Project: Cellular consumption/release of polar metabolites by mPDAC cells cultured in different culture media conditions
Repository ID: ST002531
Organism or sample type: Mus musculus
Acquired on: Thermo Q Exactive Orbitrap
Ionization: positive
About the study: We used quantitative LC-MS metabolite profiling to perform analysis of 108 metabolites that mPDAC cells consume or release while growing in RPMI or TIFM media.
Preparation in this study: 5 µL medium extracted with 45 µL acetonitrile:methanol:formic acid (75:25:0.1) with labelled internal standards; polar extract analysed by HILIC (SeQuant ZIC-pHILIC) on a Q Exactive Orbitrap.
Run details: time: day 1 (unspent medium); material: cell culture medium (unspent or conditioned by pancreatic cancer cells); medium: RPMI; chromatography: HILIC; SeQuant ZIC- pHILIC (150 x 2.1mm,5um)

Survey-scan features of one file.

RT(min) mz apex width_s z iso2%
8.23 283.053 4.9e5 19 - -
8.23 347.151 3.9e5 12 - -
8.23 448.124 3.9e5 15 - -
8.23 337.161 3.7e5 14 - -
8.23 423.124 2.6e5 12 - -
8.23 275.105 2.3e5 16 - -
8.23 216.067 2.1e5 13 - -
8.23 274.275 1.7e5 86 - -
8.23 865.326 1.7e5 6 - -
8.23 118.065 1.4e5 11 - -
8.23 273.091 1.4e5 9 - -
8.23 164.071 1.4e5 12 - -
8.23 260.059 1.3e5 15 - -
8.23 680.480 7.5e4 17 - -
8.25 291.169 5.7e5 19 - -
8.25 182.073 4.6e5 7 - -
8.25 393.170 3.5e5 13 - -
8.25 183.078 3.1e5 12 - -
8.25 212.085 2.6e5 15 - -
8.25 182.093 2.2e5 13 - -
8.25 145.098 1.9e5 55 - -
8.25 271.142 1.5e5 19 - -
8.25 107.049 1.4e5 11 - -
8.25 300.244 1.0e5 12 - -
8.25 180.086 1.0e5 12 - -
8.25 420.214 1.0e5 11 - -
8.25 662.520 9.6e4 7 - -
8.25 616.177 9.1e4 15 - -
8.25 79.990 8.1e4 7 - -
8.25 106.075 7.7e4 41 - -
8.25 215.103 6.7e4 35 - -
8.25 188.129 6.7e4 50 - -
8.27 261.122 5.5e5 49 - -
8.27 184.086 3.6e5 14 - -
8.27 346.140 2.7e5 15 - -
8.27 86.097 9.5e4 9 - -
8.27 213.124 8.1e4 23 - -
8.27 161.097 7.8e4 53 - -
8.27 130.984 7.2e4 11 - -
8.27 180.102 6.2e4 43 - -
8.27 183.161 5.7e4 18 - -
8.29 305.177 4.3e5 17 - -
8.29 226.046 3.1e5 22 - -
8.29 212.106 2.2e5 12 - -
8.29 357.071 1.8e5 21 - -
8.29 285.049 1.3e5 9 - -
8.29 302.148 1.2e5 44 - -
8.29 330.179 8.6e4 11 - -
8.29 188.071 8.4e4 13 - -
8.29 400.739 7.9e4 8 - -
8.29 261.064 6.9e4 13 - -
8.29 103.567 6.8e4 11 - -
8.29 363.026 6.2e4 13 - -
8.31 205.128 1.8e5 18 - -
8.31 367.119 1.5e5 9 - -
8.31 130.060 9.7e4 8 - -
8.31 246.134 8.0e4 19 - -
8.31 128.082 5.3e4 19 - -
8.31 264.962 4.9e4 14 - -
8.33 267.119 3.2e5 13 - -
8.33 315.159 3.0e5 20 - -
8.33 280.166 1.9e5 55 - -
8.33 187.108 7.1e4 34 - -
8.33 74.225 7.0e4 10 - -
8.33 123.041 6.3e4 28 - -
8.33 383.218 5.5e4 49 - -
8.33 256.176 4.6e4 34 - -
8.35 362.026 4.5e5 27 - -
8.35 250.140 2.7e5 11 - -
8.35 249.137 1.3e5 12 - -
8.35 384.008 1.2e5 12 - -
8.35 647.459 8.2e4 39 - -
8.35 240.171 7.3e4 13 - -
8.35 216.124 6.2e4 28 - -
8.35 149.024 5.8e4 39 - -
8.35 92.071 5.5e4 19 - -
8.37 148.097 3.6e5 127 - -
8.37 405.201 9.3e4 18 - -
8.37 220.134 7.9e4 53 - -
8.37 145.986 5.6e4 35 - -
8.39 213.095 9.9e4 16 - -
8.39 172.153 5.5e4 53 - -
8.39 250.178 5.0e4 23 - -
8.41 198.124 4.8e4 39 - -
8.43 282.119 1.5e5 12 - -
8.43 226.141 1.4e5 17 - -
8.43 230.125 9.1e4 18 - -
8.43 262.125 7.5e4 14 - -
8.43 224.134 6.4e4 12 - -
8.43 157.170 6.0e4 47 - -
8.45 342.203 1.0e5 36 - -
8.45 181.100 8.2e4 8 - -
8.45 246.243 7.7e4 59 - -
8.45 171.138 5.1e4 39 - -
8.45 447.279 5.1e4 7 - -
8.45 234.918 4.5e4 14 - -
8.47 162.113 5.3e5 13 1 -
8.47 292.153 5.2e4 13 - -
8.47 168.133 4.8e4 8 - -
8.49 169.137 6.5e5 12 - -
8.49 384.158 2.6e5 13 - -
8.49 408.369 4.8e4 7 - -
8.51 237.137 7.0e4 12 - -
8.51 399.892 6.3e4 35 - -
8.51 278.212 4.9e4 36 - -
8.51 330.203 4.5e4 18 - -
8.51 129.076 4.3e4 46 - -
8.53 277.200 1.9e5 99 - -
8.53 196.119 8.0e4 14 - -
8.53 264.160 6.1e4 36 - -
8.53 391.962 5.2e4 42 - -
8.53 213.143 5.1e4 28 - -
8.53 105.068 5.0e4 13 - -
8.53 82.048 4.7e4 34 - -
8.55 226.083 8.3e4 24 - -
8.55 251.076 8.1e4 11 - -
8.55 146.118 6.5e4 14 - -
8.55 212.109 6.2e4 10 - -
8.55 553.977 4.7e4 8 - -
8.57 223.157 3.7e5 42 - -
8.57 295.173 2.4e5 14 - -
8.57 233.114 1.6e5 12 - -
8.57 229.094 7.3e4 12 - -
8.57 138.092 7.2e4 42 - -
8.57 203.140 6.2e4 13 - -
8.57 142.087 5.7e4 51 - -
8.57 144.928 5.2e4 28 - -
8.57 178.108 4.4e4 7 - -
8.59 398.173 1.3e5 13 - -
8.59 162.097 1.2e5 39 - -
8.59 184.109 7.1e4 55 - -
8.59 299.157 5.5e4 12 - -
8.59 147.023 5.4e4 14 - -
8.59 141.079 4.6e4 18 - -
8.59 610.264 4.6e4 11 - -
8.59 259.141 4.5e4 8 - -
8.59 396.917 4.4e4 24 - -
8.61 182.132 1.7e5 12 - -
8.61 240.176 1.6e5 12 - -
8.61 330.170 1.6e5 13 - -
8.61 104.074 1.5e5 27 - -
8.61 186.650 6.1e4 16 - -
8.61 171.121 6.1e4 31 - -
8.61 168.097 5.6e4 25 - -
8.61 212.067 5.3e4 21 - -
8.63 203.053 2.2e5 17 - -
8.63 294.119 6.5e4 13 - -
8.63 206.045 5.3e4 8 - -
8.63 419.316 4.7e4 40 - -
8.63 154.087 4.7e4 45 - -
8.63 244.065 4.5e4 10 - -
8.63 227.133 4.5e4 18 - -
8.63 401.888 4.5e4 27 - -
8.65 172.070 1.1e5 12 - -
8.65 285.225 1.1e5 13 - -
8.65 348.178 9.4e4 12 - -
8.65 401.172 6.5e4 12 - -
8.65 79.990 6.0e4 36 - -
8.65 638.252 5.9e4 6 - -
8.65 451.217 5.1e4 17 - -
8.65 208.109 4.8e4 11 - -
8.65 182.118 4.7e4 29 - -
8.67 372.292 2.5e5 16 - -
8.67 175.108 1.7e5 14 - -
8.67 318.130 1.5e5 13 - -
8.67 164.067 1.1e5 47 - -
8.67 310.238 7.5e4 59 - -
8.67 192.087 6.9e4 14 - -
8.67 156.040 5.7e4 10 - -
8.67 523.465 4.9e4 12 - -
8.67 668.237 4.8e4 8 - -
8.69 170.067 6.6e5 12 - -
8.69 180.116 3.6e5 16 - -
8.69 149.027 3.1e5 14 - -
8.69 310.096 7.8e4 16 - -
8.69 173.093 7.3e4 30 - -
8.69 76.031 7.3e4 12 - -
8.69 213.095 6.7e4 6 - -
8.69 234.186 5.6e4 42 - -
8.69 253.160 5.5e4 14 - -
8.69 107.081 5.1e4 10 - -
8.69 105.068 5.0e4 14 - -
8.69 350.089 4.7e4 8 - -
8.69 395.167 4.6e4 13 - -
8.71 188.036 2.6e5 13 - -
8.71 176.092 1.3e5 47 - -
8.71 255.147 8.7e4 12 - -
8.71 215.034 6.9e4 12 - -
8.71 292.086 6.1e4 19 - -
8.71 174.149 6.0e4 54 - -
8.71 237.129 4.3e4 19 - -
8.73 252.139 2.1e5 16 - -
8.73 243.109 1.0e5 12 - -
8.73 238.072 7.9e4 16 - -
8.73 171.081 7.8e4 11 - -
8.73 149.111 7.7e4 8 - -
8.73 104.076 7.0e4 17 - -
8.73 228.099 5.4e4 25 - -
8.73 171.105 5.2e4 28 - -
8.73 92.071 4.9e4 15 - -
